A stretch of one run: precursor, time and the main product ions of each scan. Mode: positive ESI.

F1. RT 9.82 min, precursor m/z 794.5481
132.1004 (16%) 439.2042 (11%) 495.2639 (54%) 496.2698 (20%) 551.3266 (100%) 552.3271 (29%) 607.3887 (81%) 608.3919 (33%) 663.4527 (66%) 664.4552 (37%)

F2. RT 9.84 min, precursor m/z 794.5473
132.1013 (20%) 495.2657 (66%) 496.2694 (18%) 551.3278 (100%) 552.3309 (36%) 607.3914 (100%) 608.3940 (38%) 609.3950 (10%) 663.4517 (58%) 664.4548 (30%)

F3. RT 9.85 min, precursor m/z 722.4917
439.2018 (16%) 495.2653 (92%) 496.2683 (24%) 551.3265 (89%) 552.3310 (31%) 607.3893 (70%) 608.3932 (26%) 663.4515 (33%) 664.4561 (17%) 685.4349 (100%)

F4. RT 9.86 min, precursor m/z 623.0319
393.9699 (20%) 413.9764 (13%) 415.9730 (15%) 455.9885 (17%) 475.9929 (21%) 477.9904 (39%) 540.0065 (100%) 541.0104 (11%) 558.0188 (30%) 623.0328 (92%)

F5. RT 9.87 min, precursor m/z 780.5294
118.0868 (14%) 439.2016 (13%) 495.2644 (84%) 496.2679 (27%) 551.3257 (97%) 552.3319 (41%) 607.3914 (100%) 608.3931 (47%) 663.4513 (60%) 664.4574 (42%)

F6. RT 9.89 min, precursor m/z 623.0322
393.9690 (20%) 413.9766 (13%) 415.9730 (12%) 455.9888 (20%) 475.9919 (21%) 477.9900 (36%) 540.0060 (100%) 541.0106 (11%) 558.0164 (32%) 623.0314 (93%)

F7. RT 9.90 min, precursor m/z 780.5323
439.2042 (13%) 495.2679 (68%) 496.2693 (19%) 551.3268 (100%) 552.3311 (33%) 607.3904 (86%) 608.3946 (35%) 663.4515 (53%) 664.4548 (28%) 665.4603 (12%)

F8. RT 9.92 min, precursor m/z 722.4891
439.2027 (17%) 495.2648 (92%) 496.2679 (28%) 551.3276 (100%) 552.3312 (33%) 607.3902 (82%) 608.3936 (33%) 663.4534 (39%) 664.4556 (19%) 685.4339 (79%)

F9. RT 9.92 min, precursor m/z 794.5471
132.1013 (23%) 495.2651 (71%) 496.2696 (23%) 551.3280 (99%) 552.3314 (34%) 607.3902 (100%) 608.3930 (38%) 609.3989 (9%) 663.4532 (65%) 664.4550 (26%)

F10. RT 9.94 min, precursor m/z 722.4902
439.2024 (16%) 495.2643 (92%) 496.2669 (26%) 551.3264 (100%) 552.3296 (34%) 607.3885 (79%) 608.3932 (31%) 663.4525 (35%) 664.4546 (17%) 685.4333 (72%)

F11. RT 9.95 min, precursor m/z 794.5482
132.1023 (25%) 439.2031 (9%) 495.2666 (69%) 496.2711 (24%) 551.3298 (100%) 552.3330 (36%) 607.3939 (100%) 608.3953 (39%) 663.4539 (65%) 664.4561 (34%)

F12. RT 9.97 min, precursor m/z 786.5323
124.0869 (100%) 125.0829 (21%) 495.2656 (17%) 496.2675 (9%) 551.3303 (25%) 552.3314 (9%) 607.3896 (20%) 608.3919 (9%) 663.4531 (12%) 664.4586 (5%)

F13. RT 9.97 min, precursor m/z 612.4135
117.0930 (24%) 175.1341 (27%) 233.1753 (14%) 331.2110 (18%) 389.2502 (35%) 390.2505 (17%) 447.2920 (39%) 505.3307 (21%) 563.3763 (13%) 612.4131 (100%)

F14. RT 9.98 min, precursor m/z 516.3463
157.1238 (15%) 213.0735 (8%) 215.1578 (7%) 347.1408 (22%) 403.2049 (73%) 404.2078 (9%) 459.2671 (31%) 460.2687 (9%) 487.3331 (7%) 516.3473 (100%)

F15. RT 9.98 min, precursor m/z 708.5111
244.1289 (31%) 439.2012 (29%) 495.2643 (99%) 496.2670 (26%) 551.3279 (100%) 552.3303 (44%) 607.3929 (73%) 608.3916 (26%) 663.4543 (47%) 664.4583 (24%)

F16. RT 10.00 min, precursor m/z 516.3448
157.1212 (18%) 169.0858 (4%) 291.0704 (4%) 331.2173 (4%) 347.1461 (6%) 403.1988 (29%) 459.2662 (6%) 487.3191 (4%) 505.3410 (5%) 516.3443 (100%)

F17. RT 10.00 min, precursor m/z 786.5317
124.0871 (100%) 125.0819 (39%) 495.2641 (17%) 496.2692 (8%) 551.3281 (23%) 552.3301 (12%) 607.3883 (25%) 608.3955 (8%) 663.4513 (19%) 664.4550 (6%)

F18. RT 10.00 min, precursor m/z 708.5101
244.1285 (13%) 439.2037 (27%) 495.2647 (100%) 496.2719 (37%) 551.3285 (99%) 552.3331 (40%) 607.3916 (88%) 608.3942 (24%) 663.4551 (47%) 664.4551 (28%)

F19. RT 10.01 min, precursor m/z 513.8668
157.1240 (100%) 211.0634 (61%) 215.1616 (71%) 219.1717 (50%) 256.2640 (55%) 313.2054 (46%) 429.2973 (57%) 430.2947 (43%) 469.3152 (39%) 487.3175 (47%)

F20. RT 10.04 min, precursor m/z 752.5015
495.2599 (54%) 496.2665 (18%) 551.3254 (100%) 552.3356 (25%) 553.3342 (10%) 607.3857 (77%) 608.3882 (31%) 663.4495 (41%) 664.4614 (21%) 685.4338 (17%)

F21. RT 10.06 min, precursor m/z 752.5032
439.2037 (28%) 495.2668 (100%) 496.2690 (28%) 551.3291 (98%) 552.3365 (28%) 607.3879 (56%) 608.3976 (43%) 663.4553 (47%) 664.4537 (20%) 685.4460 (11%)

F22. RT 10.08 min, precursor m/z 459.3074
188.1111 (2%) 235.1035 (2%) 346.2676 (2%) 358.0723 (2%) 399.1722 (2%) 441.0450 (2%) 457.3490 (44%) 459.3085 (100%)

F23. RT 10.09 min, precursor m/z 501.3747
116.0741 (6%) 142.0838 (5%) 146.0258 (6%) 219.0293 (4%) 305.0755 (6%) 458.3392 (4%) 461.2772 (17%) 462.2777 (8%) 485.3080 (7%) 501.3754 (100%)

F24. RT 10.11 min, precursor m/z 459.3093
397.2351 (3%) 457.3517 (69%) 459.3076 (100%)

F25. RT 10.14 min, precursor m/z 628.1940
223.0635 (69%) 225.0460 (48%) 285.0085 (45%) 286.0093 (13%) 299.0616 (86%) 300.0627 (17%) 303.0182 (23%) 355.0706 (100%) 356.0706 (34%) 359.0292 (41%)

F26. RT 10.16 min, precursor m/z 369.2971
107.0841 (10%) 121.1029 (5%) 131.0872 (5%) 137.1344 (6%) 141.0715 (5%) 166.1042 (5%) 210.1628 (6%) 279.1699 (8%) 282.2796 (7%) 369.2973 (100%)

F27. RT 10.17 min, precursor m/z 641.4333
117.0910 (37%) 175.1335 (15%) 233.1745 (24%) 234.1475 (26%) 262.1436 (16%) 280.1574 (63%) 447.2953 (16%) 563.3707 (18%) 639.4519 (14%) 641.4377 (100%)

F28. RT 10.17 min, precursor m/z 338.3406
95.0837 (5%) 111.1153 (5%) 114.0948 (9%) 151.1082 (6%) 182.1201 (5%) 224.1288 (100%) 225.1315 (18%) 278.1815 (5%) 336.2537 (38%) 338.3364 (5%)

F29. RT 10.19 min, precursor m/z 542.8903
99.0817 (24%) 157.1220 (100%) 215.1647 (35%) 264.1206 (18%) 295.1902 (19%) 370.2563 (15%) 371.2429 (22%) 429.2825 (21%) 482.3764 (19%) 540.5430 (20%)

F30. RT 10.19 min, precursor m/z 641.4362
117.0910 (29%) 175.1324 (22%) 234.1500 (16%) 280.1556 (34%) 281.1576 (8%) 389.2515 (14%) 447.2919 (25%) 505.3333 (24%) 563.3738 (19%) 641.4365 (100%)

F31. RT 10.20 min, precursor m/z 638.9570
115.0757 (27%) 117.0897 (27%) 175.1333 (73%) 233.1761 (78%) 234.1476 (31%) 280.1530 (100%) 313.2028 (31%) 331.2059 (37%) 389.2506 (42%) 447.2920 (54%)

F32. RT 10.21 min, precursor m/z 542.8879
99.0812 (21%) 115.0765 (23%) 157.1214 (100%) 215.1679 (28%) 233.1766 (20%) 256.2660 (25%) 370.2558 (24%) 371.2417 (19%) 429.2805 (27%) 482.3898 (31%)

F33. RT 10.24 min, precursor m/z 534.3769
115.0753 (28%) 157.1230 (90%) 282.2773 (91%) 299.3033 (36%) 353.2281 (28%) 371.2372 (35%) 403.2025 (100%) 404.2037 (34%) 429.2845 (26%) 460.2690 (36%)

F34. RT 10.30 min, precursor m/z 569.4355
157.1019 (35%) 163.1118 (11%) 219.1745 (24%) 251.1439 (15%) 307.2056 (24%) 310.3141 (5%) 311.3145 (9%) 363.2675 (100%) 364.2720 (17%) 569.4326 (56%)

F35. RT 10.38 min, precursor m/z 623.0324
393.9706 (19%) 413.9762 (13%) 415.9725 (13%) 455.9876 (17%) 475.9934 (21%) 477.9890 (40%) 540.0063 (98%) 541.0099 (12%) 558.0159 (34%) 623.0323 (100%)

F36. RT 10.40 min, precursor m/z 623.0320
331.9537 (13%) 393.9718 (27%) 413.9771 (19%) 415.9712 (14%) 455.9879 (23%) 475.9929 (25%) 477.9890 (39%) 540.0063 (100%) 558.0172 (39%) 623.0318 (92%)

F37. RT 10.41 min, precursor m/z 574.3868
115.0748 (4%) 157.1207 (10%) 195.0686 (4%) 241.0668 (9%) 353.2311 (4%) 371.2422 (7%) 429.2850 (9%) 487.3358 (4%) 572.0231 (4%) 574.3893 (100%)

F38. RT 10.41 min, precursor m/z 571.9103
157.1223 (100%) 215.1701 (18%) 233.1761 (16%) 241.0686 (19%) 283.2624 (20%) 371.2404 (24%) 429.2782 (23%) 568.5639 (19%) 569.4186 (22%) 569.5690 (18%)

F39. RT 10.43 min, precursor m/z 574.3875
115.0757 (3%) 157.1224 (7%) 206.1357 (2%) 215.1663 (3%) 241.0698 (2%) 353.2301 (2%) 371.2402 (2%) 429.2817 (2%) 487.3214 (2%) 574.3867 (100%)

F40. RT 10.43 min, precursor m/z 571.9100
115.0759 (20%) 117.0944 (13%) 157.1227 (100%) 158.1265 (14%) 215.1655 (30%) 233.1773 (16%) 371.2420 (36%) 429.2807 (28%) 553.3636 (14%) 569.5721 (12%)

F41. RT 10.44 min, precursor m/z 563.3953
157.1215 (100%) 282.2784 (86%) 299.3017 (36%) 310.3125 (97%) 327.3361 (57%) 371.2408 (28%) 560.4071 (24%) 560.5209 (52%) 561.3900 (34%) 561.5270 (32%)

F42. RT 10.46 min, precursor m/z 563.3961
157.1221 (48%) 282.2786 (51%) 299.3045 (28%) 309.3252 (13%) 310.3097 (59%) 327.3353 (28%) 371.2416 (20%) 429.2861 (14%) 560.5187 (100%) 561.5236 (44%)

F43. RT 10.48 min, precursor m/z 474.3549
155.0707 (10%) 197.0801 (6%) 250.0993 (8%) 294.1773 (7%) 362.2298 (45%) 432.2082 (8%) 471.3604 (13%) 472.3311 (8%) 472.3667 (20%) 474.3529 (100%)

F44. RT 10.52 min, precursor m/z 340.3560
95.0862 (8%) 134.0987 (15%) 180.1015 (6%) 193.0648 (5%) 267.1980 (7%) 293.1528 (5%) 294.1706 (8%) 338.2837 (84%) 338.3320 (7%) 340.3583 (100%)

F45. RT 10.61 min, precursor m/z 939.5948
166.0818 (3%) 415.1663 (5%) 416.1784 (3%) 471.2448 (5%) 472.2392 (4%) 527.2985 (7%) 528.3041 (6%) 621.2877 (3%) 732.4235 (3%) 939.5942 (100%)

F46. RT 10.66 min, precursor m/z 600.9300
115.0737 (23%) 132.1031 (18%) 157.1226 (100%) 175.1301 (17%) 209.0837 (15%) 215.1607 (52%) 353.2279 (14%) 372.2361 (14%) 527.3539 (13%) 545.3668 (17%)

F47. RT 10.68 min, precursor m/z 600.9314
115.0759 (14%) 157.1224 (100%) 158.1232 (16%) 215.1638 (39%) 273.2015 (12%) 353.2275 (11%) 371.2422 (21%) 411.2673 (13%) 429.2870 (13%) 487.3247 (16%)

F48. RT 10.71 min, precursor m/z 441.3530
109.1012 (6%) 135.0807 (4%) 151.1512 (4%) 173.0827 (4%) 175.1134 (4%) 234.0142 (4%) 252.1456 (4%) 312.1883 (4%) 336.1962 (4%) 441.3551 (100%)

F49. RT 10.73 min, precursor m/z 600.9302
115.0751 (18%) 157.1216 (100%) 158.1258 (18%) 215.1649 (38%) 233.1749 (20%) 273.2058 (17%) 353.2275 (14%) 371.2432 (14%) 429.2826 (13%) 487.3241 (14%)

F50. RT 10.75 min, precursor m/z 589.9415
157.1226 (50%) 213.0765 (100%) 214.0745 (13%) 215.1651 (16%) 371.2372 (14%) 429.2763 (11%) 487.3174 (18%) 587.4434 (14%) 587.5526 (83%) 588.4291 (10%)

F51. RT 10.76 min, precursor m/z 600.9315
115.0751 (14%) 117.0914 (11%) 157.1226 (100%) 158.1254 (12%) 206.1408 (11%) 215.1629 (23%) 233.1737 (11%) 371.2389 (18%) 429.2796 (19%) 487.3212 (10%)

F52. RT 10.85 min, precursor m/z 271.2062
140.1068 (26%) 167.1192 (16%) 168.1021 (36%) 169.1055 (10%) 179.1169 (9%) 207.1491 (23%) 224.1283 (18%) 225.1588 (100%) 226.1445 (51%) 230.1358 (14%)

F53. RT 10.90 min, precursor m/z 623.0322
393.9714 (23%) 413.9747 (12%) 415.9752 (11%) 455.9865 (17%) 475.9951 (21%) 477.9900 (44%) 540.0057 (99%) 541.0046 (13%) 558.0188 (33%) 623.0347 (100%)

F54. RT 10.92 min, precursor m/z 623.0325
393.9724 (21%) 413.9792 (11%) 415.9747 (12%) 455.9876 (15%) 475.9947 (24%) 477.9896 (37%) 540.0061 (100%) 541.0078 (9%) 558.0159 (28%) 623.0321 (74%)

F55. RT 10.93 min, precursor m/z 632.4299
157.1253 (41%) 177.1152 (10%) 215.1635 (14%) 331.2097 (7%) 371.2426 (12%) 412.2768 (8%) 429.2786 (22%) 487.3224 (7%) 603.4087 (9%) 632.4321 (100%)

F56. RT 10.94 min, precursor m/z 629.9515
157.1226 (100%) 158.1271 (8%) 159.1400 (8%) 215.1624 (32%) 233.1752 (11%) 273.2066 (9%) 331.2422 (8%) 371.2356 (15%) 430.2850 (9%) 487.3204 (15%)

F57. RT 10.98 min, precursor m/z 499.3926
123.1183 (6%) 128.0741 (5%) 210.0558 (6%) 293.8249 (5%) 321.3048 (5%) 359.2252 (6%) 455.2213 (5%) 497.3943 (7%) 499.3945 (100%)

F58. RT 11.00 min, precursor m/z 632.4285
115.0761 (1%) 157.1223 (5%) 177.1196 (1%) 215.1668 (2%) 233.1736 (1%) 353.2328 (1%) 371.2388 (1%) 429.2820 (1%) 487.3195 (1%) 632.4299 (100%)

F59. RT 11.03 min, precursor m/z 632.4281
157.1212 (7%) 158.1268 (1%) 206.1373 (1%) 215.1642 (3%) 233.1748 (1%) 273.2115 (1%) 371.2418 (2%) 429.2794 (2%) 487.3239 (1%) 632.4306 (100%)

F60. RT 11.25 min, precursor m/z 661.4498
115.0749 (8%) 157.1229 (21%) 158.1256 (7%) 215.1654 (11%) 273.2115 (8%) 371.2353 (5%) 411.2971 (4%) 429.2807 (5%) 487.3260 (6%) 661.4465 (100%)

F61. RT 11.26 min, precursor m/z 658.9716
157.1217 (100%) 175.1300 (14%) 206.1453 (13%) 215.1651 (42%) 233.1753 (16%) 273.2039 (18%) 291.2182 (14%) 331.2453 (12%) 371.2411 (23%) 429.2824 (18%)

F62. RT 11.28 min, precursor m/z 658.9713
157.1221 (100%) 206.1394 (16%) 215.1663 (42%) 233.1740 (17%) 295.1921 (16%) 353.2305 (14%) 371.2392 (24%) 429.2775 (22%) 469.3151 (14%) 545.3615 (15%)

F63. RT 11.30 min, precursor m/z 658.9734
115.0733 (17%) 157.1221 (100%) 158.1246 (12%) 206.1406 (28%) 215.1637 (41%) 233.1752 (18%) 331.2493 (13%) 371.2398 (20%) 429.2867 (12%) 487.3225 (12%)

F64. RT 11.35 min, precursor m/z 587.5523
117.9588 (6%) 264.1453 (7%) 304.0415 (7%) 349.1661 (6%) 417.2242 (6%) 421.1432 (6%) 558.0150 (10%) 559.0130 (7%) 585.3832 (6%) 587.5443 (100%)

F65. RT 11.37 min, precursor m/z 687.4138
133.0854 (5%) 135.9708 (4%) 155.0780 (5%) 257.1318 (4%) 299.0607 (5%) 363.1086 (4%) 373.0767 (5%) 643.3325 (4%) 685.4296 (8%) 687.4156 (100%)

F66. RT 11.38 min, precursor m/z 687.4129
187.1036 (4%) 210.0925 (6%) 340.0871 (4%) 355.0717 (8%) 359.0280 (8%) 429.0853 (5%) 684.4692 (4%) 685.4291 (19%) 685.4774 (8%) 687.4136 (100%)

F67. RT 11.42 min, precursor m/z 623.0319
331.9516 (18%) 393.9661 (34%) 413.9748 (18%) 415.9724 (17%) 455.9831 (29%) 475.9948 (27%) 477.9872 (44%) 540.0067 (90%) 558.0157 (47%) 623.0334 (100%)

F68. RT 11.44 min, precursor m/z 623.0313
291.9362 (11%) 393.9687 (25%) 413.9746 (15%) 415.9720 (14%) 455.9863 (21%) 475.9940 (24%) 477.9898 (25%) 540.0078 (100%) 558.0177 (32%) 623.0324 (76%)

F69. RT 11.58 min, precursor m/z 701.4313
106.0888 (5%) 227.9782 (4%) 359.0462 (4%) 375.1469 (4%) 375.1834 (4%) 429.0932 (5%) 454.3560 (4%) 496.5563 (4%) 699.4138 (5%) 701.4294 (100%)

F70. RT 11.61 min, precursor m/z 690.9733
157.1233 (30%) 273.2081 (5%) 341.2208 (5%) 371.2360 (8%) 429.2806 (8%) 527.3530 (5%) 585.3846 (6%) 688.2607 (6%) 689.3683 (5%) 690.9713 (100%)

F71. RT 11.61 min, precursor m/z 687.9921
115.0765 (10%) 157.1211 (100%) 175.1308 (15%) 177.1231 (12%) 206.1423 (15%) 215.1660 (23%) 429.2781 (11%) 545.3796 (9%) 685.4364 (20%) 686.4329 (16%)

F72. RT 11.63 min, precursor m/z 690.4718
157.1209 (23%) 158.1238 (4%) 175.1316 (3%) 206.1395 (4%) 215.1697 (5%) 429.2790 (5%) 487.3290 (4%) 488.3347 (3%) 688.4725 (3%) 690.4722 (100%)

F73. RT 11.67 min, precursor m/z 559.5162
172.0296 (5%) 183.1502 (6%) 209.1219 (5%) 296.1700 (6%) 374.1247 (5%) 379.1897 (5%) 559.5123 (100%)

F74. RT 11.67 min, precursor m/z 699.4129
132.1004 (7%) 176.0594 (8%) 319.1541 (8%) 355.0820 (7%) 499.2706 (7%) 511.2645 (14%) 624.3772 (7%) 679.4539 (13%) 696.2099 (9%) 699.4142 (100%)

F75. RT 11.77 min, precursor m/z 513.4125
165.0490 (3%) 177.0887 (3%) 223.0901 (3%) 265.1083 (3%) 271.0992 (3%) 324.1344 (5%) 324.1904 (3%) 373.2006 (3%) 511.4085 (3%) 513.4122 (100%)

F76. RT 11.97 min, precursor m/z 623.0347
393.9738 (35%) 413.9750 (19%) 415.9759 (15%) 455.9936 (16%) 457.9846 (16%) 475.9988 (40%) 477.9902 (19%) 540.0018 (62%) 558.0242 (24%) 623.0322 (100%)

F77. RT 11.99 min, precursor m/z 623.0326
125.9913 (12%) 331.9555 (17%) 393.9695 (21%) 413.9788 (14%) 415.9673 (15%) 475.9961 (24%) 477.9898 (43%) 540.0070 (100%) 558.0160 (16%) 623.0368 (78%)

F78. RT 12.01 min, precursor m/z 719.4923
157.1214 (30%) 158.1267 (10%) 215.1602 (7%) 273.2026 (7%) 353.2326 (9%) 429.2759 (7%) 487.3269 (7%) 701.4803 (7%) 717.5119 (8%) 719.4939 (100%)

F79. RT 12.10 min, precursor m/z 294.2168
125.0705 (21%) 137.0705 (12%) 162.0936 (18%) 193.1306 (14%) 221.1632 (37%) 247.1443 (42%) 249.1604 (100%) 250.1547 (19%) 292.1953 (9%) 294.2150 (45%)

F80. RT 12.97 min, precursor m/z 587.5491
131.0161 (3%) 176.0732 (4%) 264.0651 (3%) 288.0394 (3%) 304.1319 (3%) 353.0743 (2%) 587.5474 (100%)

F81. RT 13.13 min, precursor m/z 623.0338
393.9700 (17%) 413.9749 (15%) 415.9723 (15%) 455.9882 (17%) 475.9930 (22%) 477.9887 (35%) 540.0040 (97%) 541.0061 (13%) 558.0161 (35%) 623.0311 (100%)

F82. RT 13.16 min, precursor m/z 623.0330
393.9706 (22%) 413.9774 (12%) 415.9717 (14%) 455.9885 (18%) 475.9930 (24%) 477.9901 (41%) 540.0067 (100%) 541.0111 (12%) 558.0180 (33%) 623.0346 (90%)

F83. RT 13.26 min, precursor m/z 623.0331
331.9517 (13%) 393.9678 (24%) 415.9702 (15%) 455.9859 (21%) 475.9917 (24%) 477.9876 (39%) 540.0038 (100%) 541.0070 (14%) 558.0144 (34%) 623.0290 (91%)

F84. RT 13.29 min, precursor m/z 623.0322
331.9533 (14%) 393.9703 (19%) 413.9781 (13%) 415.9721 (16%) 455.9880 (22%) 475.9944 (23%) 477.9896 (40%) 540.0076 (100%) 558.0175 (33%) 623.0341 (92%)

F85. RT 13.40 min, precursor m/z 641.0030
98.9859 (21%) 102.0919 (21%) 199.0671 (27%) 211.1449 (25%) 230.1122 (64%) 463.8616 (21%) 539.4140 (20%) 574.1827 (21%) 602.0275 (100%) 622.0328 (33%)

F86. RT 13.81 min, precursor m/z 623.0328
393.9697 (21%) 413.9770 (14%) 415.9719 (14%) 455.9874 (19%) 475.9916 (22%) 477.9897 (42%) 540.0058 (100%) 541.0078 (13%) 558.0157 (37%) 623.0317 (93%)

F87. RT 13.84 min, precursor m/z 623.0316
393.9708 (22%) 413.9774 (15%) 415.9724 (14%) 455.9868 (20%) 475.9924 (20%) 477.9893 (42%) 540.0061 (100%) 541.0083 (13%) 558.0164 (34%) 623.0299 (96%)

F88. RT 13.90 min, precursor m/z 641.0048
152.0589 (14%) 211.1386 (12%) 331.1795 (11%) 452.9205 (11%) 518.0083 (12%) 547.0566 (12%) 602.0270 (100%) 603.0238 (14%) 606.7011 (13%) 622.0300 (14%)

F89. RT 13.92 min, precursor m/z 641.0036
211.1482 (17%) 215.1362 (15%) 274.0255 (16%) 540.0009 (21%) 581.9971 (18%) 601.9745 (27%) 602.0226 (100%) 603.0284 (18%) 622.0150 (26%) 637.9686 (16%)

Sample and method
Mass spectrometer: maXis
Study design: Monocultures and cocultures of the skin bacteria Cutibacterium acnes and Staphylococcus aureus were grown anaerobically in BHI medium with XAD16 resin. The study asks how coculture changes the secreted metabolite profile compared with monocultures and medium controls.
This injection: extract: methanol-water (4:1); run type: medium control; method: C18 reversed phase, maXis Q-TOF, ESI positive; medium: BHI with XAD16
Study: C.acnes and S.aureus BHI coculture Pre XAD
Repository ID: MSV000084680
